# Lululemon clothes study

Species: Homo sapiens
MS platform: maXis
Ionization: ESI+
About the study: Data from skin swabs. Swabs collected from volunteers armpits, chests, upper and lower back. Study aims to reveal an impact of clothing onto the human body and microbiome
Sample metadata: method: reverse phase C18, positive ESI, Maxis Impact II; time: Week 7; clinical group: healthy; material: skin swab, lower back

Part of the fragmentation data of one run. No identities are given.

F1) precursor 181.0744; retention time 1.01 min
very strong, 50-100%: m/z 181.076
strong, 15-50%: m/z 159.969, 141.962, 113.962, 131.973, 148.963, 177.966, 112.957
medium, 4-15%: m/z 157.972, 156.133, 113.841

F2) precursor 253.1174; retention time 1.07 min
very strong, 50-100%: m/z 253.119, 166.085
strong, 15-50%: m/z 235.106, 120.075, 207.120, 216.935, 167.088, 146.049, 230.925, 198.934
medium, 4-15%: m/z 168.096, 234.925, 224.118, 234.949, 234.864, 173.927, 174.982, 235.953

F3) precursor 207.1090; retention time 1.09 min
very strong, 50-100%: m/z 207.111
strong, 15-50%: m/z 198.151, 93.072, 161.131, 182.982, 117.065

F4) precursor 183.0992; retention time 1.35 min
very strong, 50-100%: m/z 183.097
strong, 15-50%: m/z 159.971, 177.979, 95.083, 113.962, 138.088, 156.972, 178.986
medium, 4-15%: m/z 138.058, 141.981, 102.021, 149.844, 159.989, 166.985, 140.030, 125.105, 141.958, 165.107

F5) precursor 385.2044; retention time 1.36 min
very strong, 50-100%: m/z 225.096, 183.101
strong, 15-50%: m/z 267.077, 372.394, 336.905
medium, 4-15%: m/z 223.987, 295.033, 183.216, 227.107, 185.075, 184.101, 321.210, 383.389, 183.052, 383.073, 157.074, 331.049
weak, 0-4%: m/z 228.869

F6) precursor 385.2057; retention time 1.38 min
very strong, 50-100%: m/z 225.095, 183.098
strong, 15-50%: m/z 124.066, 316.983, 243.018, 225.041, 244.056, 226.066, 305.053, 359.983, 165.084, 227.098, 252.952, 383.159, 155.035, 184.096, 343.675, 339.083

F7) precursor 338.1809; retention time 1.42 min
very strong, 50-100%: m/z 225.096
strong, 15-50%: m/z 305.350, 195.094, 128.119, 206.090, 227.093, 313.910, 282.904, 226.097, 285.079
medium, 4-15%: m/z 136.055, 191.120, 319.108, 319.136, 151.076, 166.060, 227.059, 186.895

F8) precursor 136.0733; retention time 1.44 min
very strong, 50-100%: m/z 136.074

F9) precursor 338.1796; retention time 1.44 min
very strong, 50-100%: m/z 225.096
strong, 15-50%: m/z 226.098
medium, 4-15%: m/z 290.882, 213.876, 282.958, 181.091, 227.095, 266.912

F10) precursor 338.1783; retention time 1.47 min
very strong, 50-100%: m/z 225.096, 226.106
strong, 15-50%: m/z 295.934, 316.892, 238.882, 297.004, 206.931, 275.134, 234.867, 139.047, 166.086
medium, 4-15%: m/z 256.886, 295.116, 108.056, 262.128

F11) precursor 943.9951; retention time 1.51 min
very strong, 50-100%: m/z 943.996
strong, 15-50%: m/z 844.885, 816.270, 787.935, 808.726, 575.391, 706.373
medium, 4-15%: m/z 679.088, 894.697, 714.718, 939.845, 870.893

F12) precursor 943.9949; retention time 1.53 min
very strong, 50-100%: m/z 943.993
strong, 15-50%: m/z 644.894, 507.446
medium, 4-15%: m/z 890.627, 552.910, 924.928, 849.615, 448.936, 608.750

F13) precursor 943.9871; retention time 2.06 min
very strong, 50-100%: m/z 943.986
strong, 15-50%: m/z 533.178, 447.932, 892.542, 657.814, 655.043, 791.999, 249.125, 743.323, 723.878, 765.707, 616.222, 713.303, 834.372, 448.164, 665.190, 887.190, 673.019

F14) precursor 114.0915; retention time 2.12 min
very strong, 50-100%: m/z 114.091

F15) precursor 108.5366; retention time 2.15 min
very strong, 50-100%: m/z 98.512
strong, 15-50%: m/z 90.521

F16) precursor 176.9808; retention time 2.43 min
very strong, 50-100%: m/z 158.968
strong, 15-50%: m/z 167.080, 141.960, 157.027, 159.072, 159.965, 158.004

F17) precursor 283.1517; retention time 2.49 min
very strong, 50-100%: m/z 283.149
strong, 15-50%: m/z 206.004, 195.943, 263.018, 263.901, 227.883, 209.117, 266.147, 281.172, 225.106, 267.091, 207.135, 239.125, 266.105
medium, 4-15%: m/z 245.892, 265.138

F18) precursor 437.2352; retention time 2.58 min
very strong, 50-100%: m/z 437.237
medium, 4-15%: m/z 159.075, 201.004, 222.084, 386.193, 189.082, 249.817, 341.972
weak, 0-4%: m/z 232.064, 283.155, 374.241, 399.363, 106.049, 203.065, 419.180, 121.040, 250.072, 356.237

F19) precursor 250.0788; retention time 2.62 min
very strong, 50-100%: m/z 191.105
strong, 15-50%: m/z 192.102, 192.151, 250.080, 210.825, 175.055
medium, 4-15%: m/z 167.106, 125.997, 226.054, 149.097, 234.937, 131.086, 204.087, 239.933, 213.121, 204.956

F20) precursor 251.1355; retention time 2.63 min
very strong, 50-100%: m/z 191.105
strong, 15-50%: m/z 251.132, 234.954, 177.958, 214.925, 101.054, 198.148, 178.082, 192.109, 198.917, 222.155, 193.087, 243.185, 198.937, 228.965, 232.927, 156.053, 233.072

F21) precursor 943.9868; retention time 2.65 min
very strong, 50-100%: m/z 943.994
strong, 15-50%: m/z 528.447, 220.073, 548.950, 404.153, 637.451, 537.860, 837.324, 940.217, 159.080, 483.396, 382.897, 532.065, 462.197, 564.702, 750.888, 791.707
medium, 4-15%: m/z 630.121

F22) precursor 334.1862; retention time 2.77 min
very strong, 50-100%: m/z 334.188
strong, 15-50%: m/z 242.997
medium, 4-15%: m/z 114.062, 326.122, 254.981, 307.012, 297.264, 113.070, 182.124, 298.182, 113.061, 270.143, 271.093, 298.089, 316.222, 263.151, 308.882, 319.186

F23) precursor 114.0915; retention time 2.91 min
very strong, 50-100%: m/z 114.092
strong, 15-50%: m/z 96.074

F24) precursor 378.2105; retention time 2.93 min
very strong, 50-100%: m/z 378.210
strong, 15-50%: m/z 309.154, 165.037, 333.168, 371.680, 227.867, 177.114, 213.075, 111.081, 363.175, 361.193, 189.071, 236.867, 247.077, 304.205, 169.068, 219.102, 260.001

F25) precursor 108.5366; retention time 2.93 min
very strong, 50-100%: m/z 81.938, 90.946, 89.961

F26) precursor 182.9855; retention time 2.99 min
very strong, 50-100%: m/z 159.968
strong, 15-50%: m/z 131.965, 148.982, 117.955, 109.066, 177.947, 124.953, 97.969, 123.117, 113.958, 177.976

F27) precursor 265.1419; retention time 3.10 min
very strong, 50-100%: m/z 265.141
strong, 15-50%: m/z 205.083, 211.062, 247.070, 209.116
medium, 4-15%: m/z 228.071, 249.162, 153.022, 245.068, 157.014, 207.045, 246.076, 247.033, 235.269, 145.051, 179.110, 210.053, 224.127

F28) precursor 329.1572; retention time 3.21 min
very strong, 50-100%: m/z 329.156
strong, 15-50%: m/z 265.147, 296.084, 149.097, 219.064, 208.849, 109.104, 214.050, 128.107, 201.120, 221.082, 253.089, 276.894, 237.219, 243.120
medium, 4-15%: m/z 161.025, 267.149, 287.130

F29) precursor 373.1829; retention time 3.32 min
very strong, 50-100%: m/z 373.183
medium, 4-15%: m/z 213.119, 345.890, 327.014, 341.112, 273.843, 294.069, 316.147, 215.091, 231.061, 371.162, 355.144, 357.147, 265.102, 289.917, 291.027, 313.212, 352.036

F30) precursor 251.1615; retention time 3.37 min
very strong, 50-100%: m/z 251.162
strong, 15-50%: m/z 176.077, 219.032, 233.115, 240.940, 234.954, 227.960, 170.928, 210.953

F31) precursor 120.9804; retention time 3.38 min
very strong, 50-100%: m/z 84.960
strong, 15-50%: m/z 88.023, 102.971

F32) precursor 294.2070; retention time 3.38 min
very strong, 50-100%: m/z 294.207, 121.065
strong, 15-50%: m/z 178.128, 122.072, 275.197, 249.129, 198.036, 258.888, 278.154, 125.138, 277.126, 277.153, 215.173, 235.099, 247.118, 159.058
medium, 4-15%: m/z 276.122

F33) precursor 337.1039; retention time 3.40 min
very strong, 50-100%: m/z 337.104
strong, 15-50%: m/z 260.139, 279.162, 137.058, 141.060, 283.883, 101.062, 300.873, 328.691, 233.073, 335.180, 251.081, 151.076, 211.051, 268.009, 129.103
medium, 4-15%: m/z 213.078, 210.990

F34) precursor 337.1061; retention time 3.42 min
very strong, 50-100%: m/z 337.106
strong, 15-50%: m/z 274.071, 167.096, 307.944, 300.846, 312.103, 335.175, 335.069, 305.882, 202.053, 309.039, 279.192, 319.197, 317.193
medium, 4-15%: m/z 204.765

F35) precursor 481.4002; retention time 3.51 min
very strong, 50-100%: m/z 481.401
strong, 15-50%: m/z 342.270
medium, 4-15%: m/z 140.143, 285.075, 367.117, 464.418, 239.122, 466.312, 141.149, 296.032, 420.257, 123.114, 283.152, 378.158, 439.496, 384.415, 407.189, 270.882

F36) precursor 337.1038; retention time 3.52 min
very strong, 50-100%: m/z 337.105
strong, 15-50%: m/z 233.906, 335.174, 167.959, 321.035, 335.247, 277.066, 305.896, 262.863, 335.200, 165.078
medium, 4-15%: m/z 263.991, 331.107, 291.156, 293.073, 156.075, 273.988, 297.793

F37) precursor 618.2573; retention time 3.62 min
very strong, 50-100%: m/z 618.258
strong, 15-50%: m/z 604.155, 342.031, 401.176, 317.927, 411.339, 530.794, 539.895, 167.037, 288.096, 615.239, 201.080, 563.804, 579.343, 515.875, 616.242, 534.195, 602.208

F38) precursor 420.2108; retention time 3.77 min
very strong, 50-100%: m/z 420.210
strong, 15-50%: m/z 293.686
medium, 4-15%: m/z 403.185, 285.095, 167.108, 370.943, 171.078, 235.102, 245.018, 301.108, 180.996, 339.901, 168.036, 349.198, 228.134, 297.885, 360.372, 277.228

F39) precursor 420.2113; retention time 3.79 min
very strong, 50-100%: m/z 420.212
strong, 15-50%: m/z 403.193, 238.159, 276.152, 229.134, 236.104, 272.938, 301.101, 418.230, 376.893, 183.076, 309.217, 361.170, 204.845, 253.095, 393.910, 405.379, 223.079

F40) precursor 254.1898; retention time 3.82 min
very strong, 50-100%: m/z 227.089, 226.165, 189.041, 165.022, 159.055, 217.158, 196.060, 224.144, 226.864, 234.954
strong, 15-50%: m/z 193.090, 234.919, 247.074, 235.056

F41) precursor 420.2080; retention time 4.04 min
very strong, 50-100%: m/z 420.210
medium, 4-15%: m/z 278.091, 285.254, 232.067, 209.085, 362.159, 277.086, 180.076, 232.037, 231.125, 257.135, 260.165, 278.962, 334.679, 377.198, 264.085, 418.272, 235.093

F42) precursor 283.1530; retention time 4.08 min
very strong, 50-100%: m/z 283.150
strong, 15-50%: m/z 263.904, 203.101, 159.025, 248.946, 188.956, 266.915, 180.180, 248.889
medium, 4-15%: m/z 189.208

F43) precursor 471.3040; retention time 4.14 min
very strong, 50-100%: m/z 471.308
strong, 15-50%: m/z 261.039, 194.996, 325.835, 251.092, 295.119, 364.034, 389.202, 102.096, 109.058, 227.056, 375.256, 448.874, 451.688, 286.847, 427.148, 459.129, 244.109

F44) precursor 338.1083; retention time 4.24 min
very strong, 50-100%: m/z 338.106
strong, 15-50%: m/z 107.067, 227.095, 249.112, 116.070, 316.144, 237.066, 208.107, 305.899, 320.899, 279.125, 310.226, 306.907, 321.870, 180.103, 223.094, 167.075

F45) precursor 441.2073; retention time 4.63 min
very strong, 50-100%: m/z 441.210
medium, 4-15%: m/z 411.440, 355.161, 400.494, 278.164, 375.421, 202.041, 206.144, 237.112, 286.793, 310.900, 333.212, 422.923, 293.144, 364.128, 371.822, 350.923, 439.239

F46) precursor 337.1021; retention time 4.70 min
very strong, 50-100%: m/z 337.104
strong, 15-50%: m/z 314.157, 213.093, 273.063, 211.106, 312.856, 293.134, 136.071, 267.156, 335.193
medium, 4-15%: m/z 257.058, 318.141, 326.906, 109.087

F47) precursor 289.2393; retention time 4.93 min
very strong, 50-100%: m/z 270.274, 145.121, 254.097
strong, 15-50%: m/z 91.072, 246.901, 279.118, 266.947, 203.096
medium, 4-15%: m/z 219.925, 244.261

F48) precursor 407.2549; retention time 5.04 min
very strong, 50-100%: m/z 407.253
strong, 15-50%: m/z 389.244, 327.875, 381.826, 172.988, 266.800, 390.249, 250.157, 389.912, 398.874, 215.144, 347.948, 312.264, 402.941
medium, 4-15%: m/z 238.125, 387.050, 391.148, 405.214

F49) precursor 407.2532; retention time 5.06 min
very strong, 50-100%: m/z 407.255
strong, 15-50%: m/z 121.042, 389.243, 122.048, 121.016, 390.237, 313.116
medium, 4-15%: m/z 96.074, 334.045, 374.889, 225.851, 263.878, 303.123, 382.703, 390.857, 238.879, 301.118, 395.663

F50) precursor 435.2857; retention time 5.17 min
very strong, 50-100%: m/z 435.283
strong, 15-50%: m/z 368.663, 298.060, 417.262, 127.110, 417.291, 433.272, 419.134, 387.183, 246.138, 426.694, 121.040
medium, 4-15%: m/z 166.941, 208.147, 273.069, 417.224, 408.061, 329.890

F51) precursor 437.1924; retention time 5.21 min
very strong, 50-100%: m/z 437.194
medium, 4-15%: m/z 435.294, 303.121, 384.832, 339.285, 129.087, 380.839, 394.827, 331.919, 354.885, 317.150, 320.072, 417.282, 269.037, 342.878, 367.133, 422.849, 305.113

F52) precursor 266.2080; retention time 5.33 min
very strong, 50-100%: m/z 266.209
strong, 15-50%: m/z 248.933

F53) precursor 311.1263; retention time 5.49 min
very strong, 50-100%: m/z 311.125
strong, 15-50%: m/z 268.262, 309.135, 142.940, 133.100, 249.040
medium, 4-15%: m/z 295.180

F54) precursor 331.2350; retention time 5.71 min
very strong, 50-100%: m/z 271.202
strong, 15-50%: m/z 189.139, 254.125, 312.912, 329.187, 297.140, 121.101, 234.982, 208.860, 256.876, 312.201
medium, 4-15%: m/z 254.894, 311.121, 254.256, 272.208, 257.233, 233.882, 237.032

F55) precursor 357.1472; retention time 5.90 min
very strong, 50-100%: m/z 296.295, 285.853, 254.869, 165.168, 173.134, 206.081
strong, 15-50%: m/z 287.181, 355.328, 338.141, 142.939, 341.136, 246.067, 339.248, 339.289, 355.155, 323.204, 104.898
medium, 4-15%: m/z 303.834

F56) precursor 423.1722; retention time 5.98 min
very strong, 50-100%: m/z 322.306, 405.159, 423.173
strong, 15-50%: m/z 387.149, 369.134, 236.986, 115.093, 214.166, 357.139, 417.655, 351.094, 378.971, 404.136, 343.183, 370.140, 348.160, 352.139, 138.139

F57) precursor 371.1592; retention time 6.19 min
very strong, 50-100%: m/z 371.160
strong, 15-50%: m/z 369.238, 355.227, 315.125, 355.260, 208.967, 328.243, 109.100, 211.062, 310.307, 293.813, 299.135, 369.161, 343.173, 169.032
medium, 4-15%: m/z 269.249, 351.158, 283.159

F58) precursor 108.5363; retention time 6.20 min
very strong, 50-100%: m/z 98.512
strong, 15-50%: m/z 96.010
medium, 4-15%: m/z 98.901

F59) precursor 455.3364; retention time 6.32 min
very strong, 50-100%: m/z 455.336
strong, 15-50%: m/z 403.654, 386.934, 432.466, 190.023, 342.359, 359.870, 429.844, 230.928, 453.374, 178.980, 290.902, 265.249, 361.046, 370.879, 199.767, 355.231, 367.439

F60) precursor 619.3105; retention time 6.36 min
very strong, 50-100%: m/z 619.310
strong, 15-50%: m/z 587.262, 209.126, 239.151, 568.473, 123.044, 499.368, 265.110, 467.171, 549.336, 261.111, 617.403
medium, 4-15%: m/z 505.727, 218.093, 420.181, 566.855, 364.084, 500.501

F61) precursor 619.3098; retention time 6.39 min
very strong, 50-100%: m/z 619.311
strong, 15-50%: m/z 410.924, 467.828, 177.101, 243.118, 354.953, 428.363, 574.919, 394.955, 499.376, 275.200, 155.000, 251.861, 352.021, 500.364, 601.154, 350.186, 353.825

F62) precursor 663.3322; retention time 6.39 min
very strong, 50-100%: m/z 663.334
strong, 15-50%: m/z 543.387, 643.000, 568.011, 180.146, 444.035, 502.725, 661.364, 588.893, 145.112, 544.410
medium, 4-15%: m/z 194.055, 317.222, 661.450, 250.120, 572.729, 544.375, 473.302

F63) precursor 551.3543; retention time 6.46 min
very strong, 50-100%: m/z 551.351
strong, 15-50%: m/z 344.883, 165.058, 477.764, 527.495, 548.492, 512.823, 279.231, 537.974, 265.137, 311.834, 494.988, 504.860, 107.085, 221.114, 473.334, 335.239, 384.367

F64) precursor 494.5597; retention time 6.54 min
very strong, 50-100%: m/z 494.566
strong, 15-50%: m/z 268.306, 270.310, 336.178, 465.046, 376.229, 306.151, 253.118, 435.004, 221.144, 439.401, 95.054, 261.062, 392.130, 288.925, 278.115, 210.909, 221.124

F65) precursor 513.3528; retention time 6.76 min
very strong, 50-100%: m/z 513.355
strong, 15-50%: m/z 215.136, 199.995, 462.567, 430.290, 212.068, 290.186, 386.202, 249.148, 351.249, 398.326, 167.073, 319.122, 397.270, 413.119, 451.688, 348.741, 385.232

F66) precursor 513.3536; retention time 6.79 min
very strong, 50-100%: m/z 513.354
strong, 15-50%: m/z 420.305, 511.328, 221.111, 231.128, 443.308, 397.284, 416.025, 308.919, 315.231
medium, 4-15%: m/z 183.106, 245.186, 259.240, 496.337, 329.214, 506.365, 511.374, 284.259

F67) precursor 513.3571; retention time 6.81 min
very strong, 50-100%: m/z 513.354
strong, 15-50%: m/z 289.175, 511.356, 391.317, 511.753, 89.058, 493.311, 271.909, 415.278, 475.378, 385.178, 311.055, 315.174, 247.089, 81.030, 323.254, 439.266, 369.238

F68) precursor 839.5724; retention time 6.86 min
very strong, 50-100%: m/z 839.565
strong, 15-50%: m/z 165.993, 398.226
medium, 4-15%: m/z 277.106, 555.437, 513.300, 836.004, 668.816, 753.429, 726.458, 634.584, 560.074, 637.417, 183.095, 310.778, 348.246, 399.201, 530.226

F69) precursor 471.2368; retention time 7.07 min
very strong, 50-100%: m/z 471.235
strong, 15-50%: m/z 391.310, 391.344, 274.893, 347.251, 385.869, 279.215, 389.209, 351.215, 177.162, 320.272, 433.348, 197.225, 391.277, 422.858, 446.716, 338.248, 353.177

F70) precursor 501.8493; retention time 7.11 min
very strong, 50-100%: m/z 177.115, 118.095, 264.201, 421.302, 369.314, 97.101, 493.824, 144.072, 471.346, 89.060
strong, 15-50%: m/z 117.087, 435.227, 91.079, 285.277, 436.861, 85.095, 303.188, 191.185

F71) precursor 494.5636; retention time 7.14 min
very strong, 50-100%: m/z 494.560, 413.326
strong, 15-50%: m/z 270.317, 89.059, 414.323, 492.304, 271.311, 339.905, 452.975, 181.039, 133.068, 460.803, 286.277, 333.185, 432.134
medium, 4-15%: m/z 133.086, 191.037, 242.268

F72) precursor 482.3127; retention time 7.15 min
very strong, 50-100%: m/z 482.315
strong, 15-50%: m/z 133.084
medium, 4-15%: m/z 449.523, 89.060, 87.043, 296.825, 445.983, 207.049, 440.336, 305.158, 435.249, 134.088, 479.805, 285.015, 366.111, 131.072, 177.115, 326.892

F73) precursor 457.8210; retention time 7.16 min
very strong, 50-100%: m/z 351.205, 377.222, 427.296, 127.149, 419.233, 449.307, 89.061, 199.089, 276.155, 437.243, 85.090, 133.085, 286.301
strong, 15-50%: m/z 210.114, 290.152, 418.825, 423.169, 166.088

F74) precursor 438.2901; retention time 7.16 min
very strong, 50-100%: m/z 438.289
strong, 15-50%: m/z 133.086, 329.186, 435.772, 374.245
medium, 4-15%: m/z 239.933, 428.280, 89.057, 254.135, 179.179, 368.179, 436.500, 85.101, 288.878, 163.137, 267.162, 239.134, 433.186
